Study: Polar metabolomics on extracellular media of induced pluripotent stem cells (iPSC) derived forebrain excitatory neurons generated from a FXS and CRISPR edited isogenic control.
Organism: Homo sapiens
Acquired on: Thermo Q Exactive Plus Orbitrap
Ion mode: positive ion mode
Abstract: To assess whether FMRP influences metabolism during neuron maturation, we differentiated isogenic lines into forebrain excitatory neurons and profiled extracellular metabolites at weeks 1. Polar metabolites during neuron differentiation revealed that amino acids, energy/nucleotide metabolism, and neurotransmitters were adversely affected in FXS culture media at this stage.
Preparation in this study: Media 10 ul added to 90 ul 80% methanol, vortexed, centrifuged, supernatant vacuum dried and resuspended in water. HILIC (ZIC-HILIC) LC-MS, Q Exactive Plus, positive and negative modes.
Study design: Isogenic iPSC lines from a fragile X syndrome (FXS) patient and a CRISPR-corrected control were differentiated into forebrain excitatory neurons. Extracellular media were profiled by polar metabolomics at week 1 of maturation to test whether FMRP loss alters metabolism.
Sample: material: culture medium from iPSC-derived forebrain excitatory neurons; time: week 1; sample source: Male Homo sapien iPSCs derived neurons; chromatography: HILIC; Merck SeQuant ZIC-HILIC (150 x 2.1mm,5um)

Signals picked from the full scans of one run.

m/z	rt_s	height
206.154	456	2.9e4
158.981	457	1.2e5
338.050	457	1.0e5
713.066	457	1.0e5
180.087	457	9.7e4
200.007	457	9.2e4
499.057	457	8.5e4
446.053	457	8.2e4
444.056	457	7.1e4
214.943	457	6.1e4
448.050	457	4.9e4
501.054	457	4.6e4
174.995	457	4.6e4
158.154	459	2.0e5
284.133	459	1.2e5
183.086	459	1.1e5
165.076	459	9.8e4
196.097	459	9.4e4
129.055	459	8.4e4
147.065	459	7.0e4
83.050	459	4.1e4
178.086	459	3.2e4
127.039	459	3.2e4
227.102	459	3.0e4
188.092	460	4.7e4
241.032	460	4.4e4
146.081	462	4.6e5
234.097	462	2.5e5
246.097	462	2.2e5
175.080	462	8.6e4
216.086	462	7.7e4
137.046	462	5.8e4
159.092	462	5.4e4
186.076	462	4.8e4
172.169	462	4.7e4
309.042	462	4.4e4
120.056	463	1.7e5
118.082	463	1.2e5
212.109	463	7.8e4
284.197	463	6.5e4
